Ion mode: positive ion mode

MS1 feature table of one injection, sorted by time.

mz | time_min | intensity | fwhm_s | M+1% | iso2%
286.899 | 7.42 | 3.0e0 | 5 | - | -
110.022 | 7.42 | 2.3e1 | 10 | - | -
139.991 | 7.42 | 1.2e1 | 5 | - | -
110.018 | 7.43 | 2.4e1 | 4 | - | -
143.962 | 7.43 | 1.3e1 | 5 | - | -
182.987 | 7.45 | 2.3e1 | 6 | - | -
111.520 | 7.46 | 1.6e1 | 9 | - | -
112.961 | 7.48 | 1.7e1 | 7 | - | -
102.097 | 7.48 | 6.1e0 | 6 | - | -
140.987 | 7.48 | 6.1e0 | 6 | - | -
156.976 | 7.50 | 1.8e1 | 5 | - | -
241.888 | 7.51 | 1.4e1 | 5 | - | -
149.959 | 7.51 | 8.1e0 | 2 | - | -
158.005 | 7.52 | 1.8e1 | 5 | - | -
165.126 | 7.53 | 1.4e1 | 3 | - | -
101.510 | 7.53 | 3.0e0 | 4 | - | -
258.888 | 7.54 | 1.0e1 | 3 | - | -
100.010 | 7.54 | 8.6e0 | 6 | - | -
137.989 | 7.55 | 7.8e0 | 4 | - | -
267.064 | 7.56 | 2.2e1 | 4 | - | -
177.129 | 7.56 | 1.3e1 | 3 | - | -
133.098 | 7.56 | 8.1e0 | 6 | - | -
159.120 | 7.57 | 1.4e1 | 7 | - | -
112.960 | 7.57 | 1.3e1 | 5 | - | -
387.176 | 7.58 | 2.6e1 | 8 | - | -
113.016 | 7.58 | 7.1e0 | 11 | - | -
149.136 | 7.59 | 3.0e1 | 3 | - | -
171.153 | 7.59 | 6.1e0 | 8 | - | -
165.129 | 7.59 | 1.7e1 | 5 | - | -
110.524 | 7.59 | 5.1e0 | 3 | - | -
171.997 | 7.60 | 1.7e1 | 5 | - | -
249.055 | 7.60 | 3.8e0 | 5 | - | -
101.968 | 7.60 | 2.0e0 | 2 | - | -
110.021 | 7.61 | 2.4e1 | 13 | - | -
456.126 | 7.61 | 2.0e0 | 3 | - | -
124.967 | 7.62 | 4.1e0 | 5 | - | -
142.973 | 7.63 | 7.7e0 | 4 | - | -
167.988 | 7.63 | 4.1e0 | 3 | - | -
144.977 | 7.63 | 4.1e0 | 4 | - | -
268.079 | 7.64 | 1.4e1 | 4 | - | -
113.023 | 7.64 | 7.1e0 | 5 | - | -
598.320 | 7.64 | 3.0e1 | 6 | - | -
482.240 | 7.64 | 2.4e1 | 4 | - | -
599.339 | 7.64 | 1.4e1 | 3 | - | -
149.958 | 7.64 | 6.1e0 | 4 | - | -
197.153 | 7.65 | 2.0e1 | 5 | - | -
180.158 | 7.65 | 1.1e1 | 4 | - | -
155.976 | 7.65 | 2.6e0 | 5 | - | -
1875.370 | 7.65 | 2.0e0 | 5 | - | -
111.984 | 7.66 | 2.8e1 | 15 | - | -
156.968 | 7.66 | 1.4e1 | 5 | - | -
169.986 | 7.67 | 1.6e1 | 3 | - | -
126.963 | 7.67 | 7.1e0 | 5 | - | -
101.509 | 7.67 | 6.1e0 | 2 | - | -
102.129 | 7.67 | 3.0e0 | 6 | - | -
109.523 | 7.67 | 2.0e0 | 6 | - | -
168.003 | 7.67 | 2.0e0 | 5 | - | -
102.015 | 7.68 | 9.4e0 | 5 | - | -
187.962 | 7.68 | 7.1e0 | 4 | - | -
139.992 | 7.70 | 1.6e1 | 3 | - | -
179.003 | 7.70 | 4.1e0 | 4 | - | -
111.522 | 7.71 | 1.4e1 | 5 | - | -
114.974 | 7.72 | 1.9e1 | 4 | - | -
201.007 | 7.72 | 7.1e0 | 4 | - | -
241.889 | 7.73 | 1.5e1 | 6 | - | -
271.089 | 7.73 | 1.4e1 | 3 | - | -
109.523 | 7.73 | 2.0e0 | 6 | - | -
337.974 | 7.73 | 2.0e0 | 3 | - | -
109.024 | 7.74 | 4.1e0 | 6 | - | -
153.133 | 7.75 | 3.0e0 | 3 | - | -
243.898 | 7.75 | 3.0e0 | 5 | - | -
100.508 | 7.75 | 1.9e1 | 6 | - | -
135.112 | 7.75 | 4.1e0 | 7 | - | -
116.984 | 7.75 | 2.0e0 | 4 | - | -
144.985 | 7.76 | 5.1e0 | 8 | - | -
133.105 | 7.76 | 5.1e0 | 5 | - | -
167.986 | 7.76 | 4.1e0 | 5 | - | -
262.874 | 7.76 | 2.0e0 | 5 | - | -
158.010 | 7.78 | 1.5e1 | 4 | - | -
127.976 | 7.78 | 4.1e0 | 5 | - | -
243.898 | 7.78 | 3.0e0 | 5 | - | -
143.044 | 7.79 | 7.2e0 | 4 | - | -
113.021 | 7.80 | 7.1e0 | 7 | - | -
145.935 | 7.81 | 1.4e1 | 8 | - | -
114.969 | 7.81 | 9.1e0 | 5 | - | -
112.522 | 7.81 | 8.7e0 | 8 | - | -
131.972 | 7.81 | 5.1e0 | 6 | - | -
262.874 | 7.81 | 2.0e0 | 5 | - | -
171.998 | 7.83 | 2.0e1 | 7 | - | -
137.992 | 7.83 | 8.1e0 | 3 | - | -
111.519 | 7.84 | 1.5e1 | 5 | - | -
169.980 | 7.86 | 2.2e1 | 10 | - | -
149.959 | 7.86 | 9.1e0 | 3 | - | -
568.340 | 7.87 | 1.5e1 | 6 | - | -
130.011 | 7.87 | 1.0e1 | 5 | - | -
100.012 | 7.87 | 9.1e0 | 3 | - | -
154.994 | 7.88 | 2.4e1 | 4 | - | -
513.304 | 7.88 | 6.1e0 | 6 | - | -
172.972 | 7.88 | 3.0e0 | 2 | - | -
241.884 | 7.89 | 1.8e1 | 4 | - | -
115.969 | 7.89 | 1.7e1 | 7 | - | -
680.262 | 7.89 | 1.6e1 | 4 | - | -
143.960 | 7.89 | 1.4e1 | 5 | - | -
301.258 | 7.90 | 2.0e1 | 9 | - | -
199.986 | 7.90 | 7.1e0 | 5 | - | -
101.074 | 7.90 | 4.1e0 | 5 | - | -
637.198 | 7.90 | 3.0e0 | 4 | - | -
159.969 | 7.91 | 1.6e1 | 5 | - | -
113.015 | 7.92 | 9.0e0 | 8 | - | -
154.997 | 7.93 | 2.5e1 | 5 | - | -
142.968 | 7.94 | 1.1e1 | 7 | - | -
165.994 | 7.94 | 9.1e0 | 4 | - | -
102.094 | 7.96 | 7.1e0 | 5 | - | -
532.304 | 7.96 | 5.1e0 | 3 | - | -
140.998 | 7.97 | 1.0e1 | 4 | - | -
131.973 | 7.97 | 6.1e0 | 5 | - | -
112.969 | 7.97 | 1.9e1 | 7 | - | -
112.953 | 7.98 | 9.1e0 | 5 | - | -
158.003 | 8.00 | 2.2e1 | 6 | - | -
254.903 | 8.00 | 3.0e0 | 5 | - | -
159.973 | 8.01 | 1.1e1 | 4 | - | -
127.970 | 8.01 | 3.0e0 | 4 | - | -
241.886 | 8.02 | 2.2e1 | 8 | - | -
201.004 | 8.02 | 9.1e0 | 4 | - | -
117.942 | 8.03 | 8.9e0 | 4 | - | -
453.788 | 8.03 | 2.0e0 | 5 | - | -
274.864 | 8.03 | 6.1e0 | 3 | - | -
182.980 | 8.04 | 2.3e1 | 6 | - | -
100.510 | 8.05 | 2.0e1 | 41 | - | -
110.521 | 8.05 | 5.1e0 | 6 | - | -
167.979 | 8.05 | 2.0e0 | 4 | - | -
115.968 | 8.07 | 2.3e1 | 12 | - | -
147.973 | 8.07 | 4.1e0 | 6 | - | -
184.983 | 8.08 | 1.8e1 | 4 | - | -
100.016 | 8.08 | 6.0e0 | 3 | - | -
202.955 | 8.08 | 2.0e0 | 4 | - | -
145.941 | 8.08 | 1.3e1 | 5 | - | -
142.996 | 8.10 | 6.0e0 | 8 | - | -
143.963 | 8.11 | 1.6e1 | 3 | - | -
112.959 | 8.11 | 1.6e1 | 7 | - | -
102.093 | 8.11 | 4.1e0 | 4 | - | -
114.973 | 8.12 | 1.1e1 | 4 | - | -
143.042 | 8.12 | 6.1e0 | 4 | - | -
108.021 | 8.12 | 2.0e0 | 5 | - | -
201.007 | 8.13 | 7.1e0 | 4 | - | -
112.514 | 8.13 | 6.1e0 | 8 | - | -
100.019 | 8.13 | 4.1e0 | 4 | - | -
180.000 | 8.13 | 3.0e0 | 4 | - | -
169.982 | 8.15 | 2.1e1 | 4 | - | -
110.019 | 8.16 | 2.8e1 | 21 | - | -
171.996 | 8.16 | 1.9e1 | 11 | - | -
155.002 | 8.16 | 1.5e1 | 3 | - | -
113.017 | 8.16 | 8.0e0 | 4 | - | -
241.894 | 8.17 | 1.9e1 | 5 | - | -
100.014 | 8.17 | 1.0e1 | 4 | - | -
505.247 | 8.18 | 3.0e0 | 5 | - | -
114.970 | 8.19 | 1.6e1 | 3 | - | -
158.008 | 8.19 | 1.4e1 | 4 | - | -
101.013 | 8.19 | 3.0e0 | 4 | - | -
129.956 | 8.20 | 8.0e0 | 2 | - | -
208.947 | 8.20 | 7.1e0 | 5 | - | -
110.522 | 8.20 | 6.1e0 | 6 | - | -
139.985 | 8.21 | 2.2e1 | 7 | - | -
165.980 | 8.22 | 9.1e0 | 2 | - | -
101.502 | 8.22 | 4.1e0 | 3 | - | -
112.968 | 8.24 | 1.2e1 | 6 | - | -
130.015 | 8.24 | 1.0e1 | 8 | - | -
116.974 | 8.24 | 3.0e0 | 3 | - | -
101.074 | 8.24 | 4.1e0 | 4 | - | -
167.987 | 8.24 | 4.1e0 | 5 | - | -
154.995 | 8.25 | 2.3e1 | 5 | - | -
158.005 | 8.25 | 1.9e1 | 5 | - | -
101.502 | 8.25 | 4.1e0 | 3 | - | -
152.988 | 8.25 | 3.0e0 | 4 | - | -
149.963 | 8.27 | 8.1e0 | 3 | - | -
185.991 | 8.27 | 7.1e0 | 2 | - | -
147.972 | 8.27 | 5.8e0 | 4 | - | -
171.993 | 8.28 | 1.3e1 | 6 | - | -
211.164 | 8.28 | 4.1e0 | 4 | - | -
139.995 | 8.29 | 2.4e1 | 5 | - | -
241.887 | 8.29 | 2.3e1 | 4 | - | -
101.508 | 8.29 | 3.3e0 | 9 | - | -
228.200 | 8.30 | 2.9e1 | 12 | - | -
111.984 | 8.30 | 2.8e1 | 34 | - | -
111.522 | 8.30 | 1.4e1 | 9 | - | -
127.972 | 8.30 | 7.0e0 | 6 | - | -
141.003 | 8.31 | 9.1e0 | 8 | - | -
113.016 | 8.31 | 8.1e0 | 10 | - | -
145.935 | 8.32 | 1.5e1 | 6 | - | -
258.887 | 8.32 | 1.2e1 | 4 | - | -
110.523 | 8.32 | 5.1e0 | 3 | - | -
228.192 | 8.33 | 2.1e1 | 4 | - | -
117.942 | 8.33 | 8.1e0 | 5 | - | -
114.020 | 8.35 | 5.1e0 | 3 | - | -
109.020 | 8.36 | 4.1e0 | 2 | - | -
143.962 | 8.37 | 1.2e1 | 3 | - | -
113.022 | 8.37 | 7.1e0 | 5 | - | -
143.042 | 8.37 | 4.1e0 | 4 | - | -
102.507 | 8.37 | 2.0e0 | 3 | - | -
111.518 | 8.38 | 1.7e1 | 4 | - | -
